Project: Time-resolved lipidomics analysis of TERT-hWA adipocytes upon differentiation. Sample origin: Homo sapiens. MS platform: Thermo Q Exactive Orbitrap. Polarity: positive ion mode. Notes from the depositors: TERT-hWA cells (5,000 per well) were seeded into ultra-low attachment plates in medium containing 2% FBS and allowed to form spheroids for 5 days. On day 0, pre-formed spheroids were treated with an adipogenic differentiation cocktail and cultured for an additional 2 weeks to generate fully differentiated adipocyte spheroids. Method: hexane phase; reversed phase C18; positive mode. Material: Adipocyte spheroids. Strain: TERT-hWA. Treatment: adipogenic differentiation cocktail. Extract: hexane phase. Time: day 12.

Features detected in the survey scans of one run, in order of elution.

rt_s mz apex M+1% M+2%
552 489.8767 2.6e4 - -
552 330.2642 2.6e4 - -
555 575.4082 2.9e5 40 -
555 533.4186 2.1e5 35 -
555 582.5102 1.5e5 46 -
555 528.4631 7.4e4 - -
555 283.2260 4.4e4 - -
555 432.2815 3.0e4 - -
555 316.2487 3.0e4 - -
555 360.8511 2.7e4 - -
557 760.2020 9.8e4 55 -
557 427.8471 4.9e4 - -
557 548.4686 4.2e4 - -
557 503.4102 4.0e4 - -
557 391.1078 2.9e4 - -
557 268.1547 2.3e4 - -
560 647.4232 2.9e5 48 -
560 544.4582 1.8e5 39 -
560 710.4916 1.8e5 - -
560 715.4448 1.2e5 - -
560 610.4090 1.2e5 - -
560 572.4890 1.1e5 - -
560 672.4997 8.7e4 69 -
560 578.3743 5.8e4 - -
560 565.3875 5.0e4 - -
560 659.4849 4.0e4 - -
560 400.2338 2.9e4 - -
560 610.1850 2.7e4 - -
560 468.8904 2.5e4 - -
560 329.1577 2.5e4 - -
563 700.2353 3.4e5 - -
563 701.2359 2.5e5 68 30
563 446.8885 5.7e4 - -
563 640.5883 5.2e4 - -
563 399.1787 3.4e4 - -
563 373.0700 3.1e4 - -
563 280.0972 2.7e4 - -
563 319.2847 2.5e4 - -
565 318.1914 3.9e4 - -
565 260.1496 2.7e4 - -
565 434.7814 2.6e4 - -
565 507.8601 2.4e4 - -
568 818.7819 4.4e4 - -
568 304.2124 2.9e4 - -
568 283.1757 2.7e4 - -
568 282.2283 2.6e4 - -
571 281.1735 5.3e4 - -
571 433.3655 2.9e4 - -
571 304.1760 2.4e4 - -
574 425.2155 5.4e4 - -
574 585.4499 4.3e4 - -
574 525.3928 3.6e4 - -
574 408.3112 3.3e4 - -
574 698.7935 2.5e4 - -
576 385.2353 3.0e4 - -
576 307.8572 2.9e4 - -
576 371.8851 2.8e4 - -
579 351.0998 1.3e5 23 -
579 309.2040 6.3e4 - -
579 742.7630 3.6e4 - -
579 284.2225 3.0e4 - -
579 287.1547 3.0e4 - -
579 256.8509 2.9e4 - -
581 383.3314 3.8e4 - -
581 252.9976 3.4e4 - -
584 518.4294 5.5e4 - -
584 575.4294 2.9e4 - -
584 303.2899 2.7e4 - -
587 385.3471 1.3e5 - -
587 563.4873 5.4e4 - -
587 394.3019 5.1e4 - -
587 555.3822 4.8e4 - -
587 637.4668 4.5e4 - -
587 293.2101 2.7e4 - -
587 294.2644 2.6e4 - -
587 338.3423 2.1e4 - -
590 539.4082 1.8e5 40 -
590 525.3011 6.0e4 - -
590 611.4659 4.2e4 - -
590 752.7917 3.8e4 - -
592 257.0999 2.8e4 - -
592 361.8565 2.6e4 - -
595 562.4842 1.3e5 - -
595 580.4948 7.2e4 - -
595 460.4734 5.9e4 - -
595 703.5479 3.7e4 - -
595 617.4185 3.3e4 - -
595 335.1749 3.0e4 - -
595 337.2351 2.9e4 - -
595 288.2537 2.3e4 - -
598 517.4263 1.7e5 - -
598 596.4898 1.1e5 44 -
598 692.4816 1.1e5 42 -
598 601.4446 8.2e4 39 -
598 624.5211 6.7e4 - -
598 360.3629 3.7e4 - -
598 335.2214 3.6e4 - -
598 328.2484 2.4e4 - -
598 400.2334 2.3e4 - -
600 1070.6523 2.3e5 86 -
600 1047.5766 1.4e5 81 -
600 558.3586 1.4e5 - -
600 1063.5503 1.3e5 - -
600 513.3011 1.2e5 - -
600 647.4238 7.8e4 - -
600 615.4299 4.8e4 - -
600 672.7783 4.0e4 - -
600 352.2335 4.0e4 - -
600 563.8223 3.7e4 - -
600 886.7695 3.5e4 - -
600 365.3463 2.6e4 - -
600 528.7715 2.6e4 - -
603 998.2906 1.3e5 91 78
603 661.4807 8.1e4 - -
603 656.5256 5.0e4 - -
603 377.3270 3.2e4 - -
603 470.3336 3.1e4 - -
603 820.7785 3.0e4 - -
603 480.1587 2.5e4 - -
606 708.5785 1.0e5 46 -
606 713.5337 9.8e4 49 -
606 687.5191 4.1e4 - -
606 682.5632 3.5e4 - -
606 520.4400 3.4e4 - -
606 265.1804 3.0e4 - -
606 278.2694 2.6e4 - -
606 312.2303 2.6e4 - -
606 472.4375 2.6e4 - -
608 808.5522 1.6e5 62 22
608 317.1154 9.3e4 - -
608 267.1582 4.0e4 - -
608 349.0606 3.4e4 - -
608 283.9733 2.6e4 - -
611 335.1257 3.1e5 21 -
611 554.5631 2.2e5 34 -
611 531.4869 2.1e5 36 -
611 836.5834 9.5e4 71 -
611 261.1102 5.4e4 - -
611 569.4001 5.4e4 - -
611 269.0747 4.7e4 - -
611 421.8894 3.1e4 - -
611 260.1942 3.0e4 - -
614 588.4060 2.8e5 43 -
614 709.8260 4.0e4 - -
614 439.8724 3.4e4 - -
614 338.3422 3.0e4 - -
616 553.4238 2.9e5 40 -
616 519.4396 6.7e4 - -
616 673.5030 4.8e4 - -
616 514.4839 4.6e4 - -
616 542.5151 3.5e4 - -
616 786.5383 3.4e4 - -
619 393.3156 3.7e5 31 -
619 576.4997 2.6e5 41 -
619 337.2530 1.2e5 37 -
619 635.4447 9.5e4 - -
619 714.5836 7.7e4 - -
619 736.6093 7.5e4 50 -
619 604.7907 4.4e4 - -
619 651.8678 4.4e4 - -
619 644.4951 4.3e4 - -
619 299.1470 4.3e4 - -
619 896.7984 4.1e4 - -
619 622.5051 3.9e4 - -
619 270.9781 3.6e4 - -
619 267.1208 3.5e4 - -
619 777.8133 3.3e4 - -
619 329.1578 3.0e4 - -
619 567.8918 2.4e4 - -
622 492.4422 3.1e5 31 -
622 369.3521 3.0e5 27 -
622 383.2046 2.2e5 - -
622 490.4264 1.6e5 35 -
622 518.4579 1.0e5 - -
622 257.1906 5.2e4 - -
622 562.5414 4.2e4 - -
622 548.5053 4.1e4 - -
622 319.2246 3.8e4 - -
622 813.5075 3.6e4 - -
622 406.3297 3.6e4 - -
622 324.2750 3.6e4 - -
622 305.2527 3.4e4 - -
622 326.2691 3.0e4 - -
622 357.1474 2.8e4 - -
625 497.3975 3.1e5 41 -
625 632.5259 1.6e5 - -
625 637.4819 1.5e5 - -
625 520.4739 8.2e4 - -
625 528.4995 5.9e4 - -
625 257.1362 5.3e4 - -
625 694.8332 4.6e4 - -
625 701.5344 4.0e4 - -
625 330.3006 3.7e4 - -
625 476.9064 3.5e4 - -
625 366.2642 3.3e4 - -
627 717.4510 9.4e4 - -
627 590.5150 6.6e4 - -
627 414.3132 4.3e4 - -
627 269.1364 4.3e4 - -
627 545.4582 4.2e4 - -
627 380.2800 4.2e4 - -
627 606.5100 3.5e4 - -
627 560.4228 3.5e4 - -
630 577.4237 3.6e5 33 -
630 556.5306 6.0e4 - -
630 370.1294 4.2e4 - -
633 311.2575 3.4e5 - -
633 547.4718 3.2e5 - -
633 521.4563 9.2e4 - -
633 285.2424 5.9e4 - -
633 368.8718 4.4e4 - -
633 304.3003 3.3e4 - -
633 317.3054 3.1e4 - -
635 580.4939 1.9e5 - -
635 585.4487 1.4e5 - -
635 393.2881 8.6e4 - -
635 1159.8434 6.7e4 99 -
638 663.5299 2.5e5 - -
638 796.5630 2.2e5 57 -
638 608.3929 2.1e5 - -
638 743.3917 2.0e5 36 39
638 784.5250 1.8e5 52 -
638 721.5084 1.6e5 - -
638 777.5689 1.4e5 - -
638 796.5260 1.1e5 64 -
638 811.3835 9.9e4 - -
638 749.5387 7.8e4 - -
638 835.5239 7.0e4 - -
638 780.6348 6.7e4 - -
638 346.2228 4.8e4 - -
638 381.3406 4.8e4 - -
641 745.4912 3.5e5 46 -
641 750.5236 3.3e5 49 -
641 607.3925 2.7e5 - -
641 708.5630 2.5e5 64 -
641 821.4104 2.2e5 77 -
641 708.4281 1.3e5 - -
641 706.4942 1.3e5 - -
641 889.3965 1.1e5 - -
641 957.3841 1.1e5 - -
641 974.8092 8.9e4 - -
641 268.1757 4.9e4 - -
641 265.1434 4.9e4 - -
641 562.8187 4.4e4 - -
641 429.8438 4.4e4 - -
641 271.2271 4.3e4 - -
643 819.5306 2.3e5 55 -
643 963.5876 9.8e4 - -
643 707.4937 9.4e4 - -
643 504.8605 6.3e4 - -
643 286.2742 5.2e4 - -
643 253.2162 4.1e4 - -
646 627.4785 3.1e5 - -
646 608.5260 2.9e5 33 -
646 1075.7128 1.8e5 86 -
646 489.3948 4.8e4 - -
649 849.6022 6.7e4 - -
649 361.8560 4.0e4 - -
651 528.4992 4.5e4 - -
651 305.2521 3.5e4 - -
651 291.8716 3.4e4 - -
654 629.4565 3.9e5 50 -
654 613.4812 1.6e5 - -
654 566.4793 7.1e4 - -
654 808.5514 6.8e4 - -
654 276.2172 3.7e4 - -
654 422.3849 3.1e4 - -
657 533.4557 6.5e4 - -
660 408.2305 9.3e4 - -
660 271.1155 4.5e4 - -
660 399.1786 3.5e4 - -
662 731.4675 3.1e5 52 -
662 550.2183 2.1e5 47 -
665 553.3699 1.2e5 - -
665 576.5571 5.0e4 - -
665 572.4884 4.8e4 - -
665 304.8946 3.1e4 - -
668 560.4717 2.7e5 31 28
668 626.5355 2.7e5 39 -
668 619.4346 1.7e5 33 -
668 560.5023 1.5e5 - -
668 538.5206 1.5e5 - -
668 515.4131 7.3e4 - -
668 518.5152 6.7e4 - -
668 590.5157 5.7e4 - -
668 482.2883 3.0e4 - -
670 567.4395 8.9e4 - -
670 378.3582 5.4e4 - -
670 269.0746 4.4e4 - -
670 332.8401 4.3e4 - -
670 290.1964 3.3e4 - -
670 384.3475 3.3e4 - -
670 373.1397 3.3e4 - -
670 265.1803 3.3e4 - -
670 317.3052 3.0e4 - -
673 601.4807 5.5e4 - -
673 400.9033 3.6e4 - -
673 392.3740 3.1e4 - -
673 335.1750 3.0e4 - -
673 292.8638 2.8e4 - -
676 575.4654 6.9e4 - -
676 513.3714 4.9e4 - -
676 272.9446 4.1e4 - -
678 764.6401 2.0e5 51 -
678 757.5388 1.9e5 54 -
678 722.5148 8.7e4 - -
678 689.5351 3.9e4 - -
681 715.5492 3.3e5 55 13
681 710.5938 3.1e5 42 13
681 520.4735 1.9e5 - -
681 322.1863 1.3e5 - -
681 731.5226 1.1e5 38 -
681 541.4028 9.7e4 - -
681 283.9733 2.7e4 - -
684 801.5748 6.6e4 - -
684 394.3017 4.9e4 - -
684 352.2482 3.4e4 - -
684 311.1470 3.2e4 - -
684 267.1207 3.2e4 - -
686 801.6223 6.4e4 - -
686 643.4921 6.2e4 - -
686 529.4623 4.4e4 - -
686 468.8909 3.7e4 - -
686 385.2353 3.5e4 - -
686 906.8277 3.3e4 - -
686 796.6678 2.9e4 - -
689 793.5092 2.1e5 52 -
689 788.5541 1.7e5 53 -
689 372.1363 1.4e5 - -
689 816.5856 8.1e4 69 -
689 809.4832 4.0e4 - -
689 270.9779 3.6e4 - -
689 775.6064 3.5e4 - -
689 415.1866 3.1e4 - -
689 303.2897 2.9e4 - -
692 715.4730 2.3e5 48 -
692 655.4927 1.3e5 - -
692 767.5815 7.4e4 - -
692 678.5678 6.8e4 - -
692 546.4892 5.7e4 - -
692 426.8421 5.3e4 - -
692 299.1468 4.5e4 - -
692 742.7617 3.6e4 - -
692 591.4019 3.1e4 - -
694 650.5365 1.8e5 38 -
694 634.5416 1.7e5 43 -
694 760.5311 1.1e5 - -
694 662.5727 8.8e4 - -
694 762.6253 5.3e4 - -
694 312.2531 4.5e4 - -
694 562.8190 3.4e4 - -
697 799.5283 1.0e5 - -
697 794.5720 8.3e4 - -
697 264.9286 7.1e4 - -
697 271.0330 7.0e4 - -
697 308.2071 4.0e4 - -
697 687.5177 3.8e4 - -
697 429.8438 3.6e4 - -
697 337.2351 3.4e4 - -
697 567.8925 3.2e4 - -
700 606.7877 4.4e4 - -
700 359.8591 3.9e4 - -
700 260.1940 3.4e4 - -
700 740.7652 3.2e4 - -
700 368.2649 2.8e4 - -
700 319.2845 2.8e4 - -
702 537.5788 8.7e4 - -
702 676.5518 5.9e4 - -
702 300.2537 3.5e4 - -
702 253.1421 3.0e4 - -
705 624.6410 2.5e5 45 -
705 568.5784 2.0e5 37 -
705 610.6248 1.7e5 44 -
705 1096.0468 1.3e5 - -
705 596.6096 9.6e4 - -
705 974.8127 3.5e4 - -
708 675.5173 1.1e5 - -
708 670.5621 1.0e5 - -
708 532.5311 7.3e4 - -
708 701.5317 5.9e4 - -
708 696.5772 5.8e4 - -
708 702.5357 5.5e4 - -
708 499.9051 4.9e4 - -
710 637.4595 3.3e5 44 -
710 712.2346 9.8e4 - -
710 638.5367 5.8e4 - -
710 269.1363 4.9e4 - -
710 454.2933 4.5e4 - -
710 480.3538 4.1e4 - -
710 391.1076 3.8e4 - -
710 346.2226 3.3e4 - -
713 638.5722 3.7e5 52 -
713 683.4850 1.0e5 - -
713 339.2890 7.4e4 - -
713 448.3510 3.6e4 - -
713 342.3005 3.6e4 - -
713 389.3462 3.6e4 - -
716 639.4965 1.2e5 - -
716 665.5122 9.6e4 - -
716 332.2064 4.8e4 - -
